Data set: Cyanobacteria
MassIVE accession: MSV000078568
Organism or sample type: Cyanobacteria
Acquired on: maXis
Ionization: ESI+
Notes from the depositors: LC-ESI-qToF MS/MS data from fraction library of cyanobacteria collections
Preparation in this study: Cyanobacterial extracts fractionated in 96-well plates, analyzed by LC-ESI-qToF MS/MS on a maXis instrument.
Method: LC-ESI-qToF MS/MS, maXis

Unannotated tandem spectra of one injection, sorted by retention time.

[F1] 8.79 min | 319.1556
> 50 %: 177.128, 253.869, 317.091, 317.209. 20–50 %: 115.967, 127.112, 155.067, 197.097, 199.142, 201.154, 229.082, 235.050, 252.998, 253.185, 254.215, 279.231, 289.235, 295.228, 299.290, 301.173, 308.206, 317.115.

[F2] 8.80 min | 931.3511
> 50 %: 117.068, 161.069, 165.061, 247.130, 257.155, 259.125, 290.906, 297.188, 299.156, 311.162, 330.179, 361.214, 363.182, 391.228, 393.268, 463.241, 532.323, 619.450, 683.439, 927.505, 928.528, 929.530.

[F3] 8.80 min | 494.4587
> 50 %: 157.106, 158.965, 160.083, 169.119, 193.120, 199.150, 220.129, 235.129, 250.117, 257.145, 297.146, 357.148, 399.839, 405.271, 407.230, 413.296, 435.329, 461.357, 465.349, 468.350, 491.339, 492.541.

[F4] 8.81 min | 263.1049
> 50 %: 261.132. 5–20 %: 129.986, 140.052, 203.143, 234.139, 239.100, 259.070.

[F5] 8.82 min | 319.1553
> 50 %: 255.200, 268.151, 317.151, 317.210. 20–50 %: 113.096, 137.103, 155.082, 160.136, 173.136, 185.886, 189.131, 208.106, 249.051, 259.176, 278.869, 279.152, 279.238, 283.206, 284.228, 299.174, 299.246, 311.050.

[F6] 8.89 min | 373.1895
> 50 %: 133.098, 171.121, 211.162, 370.258, 371.156, 371.249, 371.295, 373.191. 20–50 %: 134.105, 145.017, 158.966, 161.137, 191.134, 212.147, 219.145, 305.158, 332.137, 335.286, 351.202, 355.260, 356.070, 365.763.

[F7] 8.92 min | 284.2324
> 50 %: 95.087, 117.105, 227.238, 235.774, 248.260, 265.249, 269.228. 20–50 %: 124.122, 137.096, 155.082, 158.013, 159.125, 170.154, 192.970, 195.172, 197.217, 209.042, 209.189, 233.901, 237.065, 265.176, 282.172.

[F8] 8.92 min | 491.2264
> 50 %: 263.162, 264.166. 20–50 %: 222.160, 235.131, 319.224. 5–20 %: 180.117, 190.128, 195.138, 240.176, 247.133, 275.169, 276.171, 318.225, 321.270, 347.253, 403.101, 407.130, 443.350, 445.328, 447.261, 477.372, 489.389.

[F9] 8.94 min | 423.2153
> 50 %: 235.130. 20–50 %: 263.162. 5–20 %: 105.072, 115.004, 126.096, 142.025, 166.098, 173.134, 191.142, 220.936, 222.154, 236.131, 247.027, 264.169, 270.277, 313.208, 315.834, 319.226, 327.194, 338.242, 355.260, 361.808.

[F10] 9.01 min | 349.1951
> 50 %: 305.249, 347.254. 20–50 %: 306.248, 347.217. 5–20 %: 123.113, 133.102, 155.085, 161.069, 163.152, 173.016, 177.110, 185.141, 191.148, 207.145, 207.178, 208.179, 231.110, 235.820, 253.252, 319.146, 329.220, 347.177.

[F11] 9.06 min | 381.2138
> 50 %: 107.090, 109.100, 135.120, 147.124, 203.101, 219.180, 226.957, 239.242, 343.152, 351.190, 360.790, 371.278, 379.284. 20–50 %: 135.081, 141.142, 179.106, 184.983, 186.051, 187.005, 217.164, 259.246, 353.877.

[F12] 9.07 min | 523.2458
> 50 %: 263.162. 20–50 %: 319.226. 5–20 %: 151.116, 161.145, 164.078, 165.025, 167.210, 173.091, 199.178, 233.123, 235.138, 240.172, 264.165, 291.242, 292.149, 320.230, 341.040, 380.246, 453.242, 504.314, 520.580, 521.179.
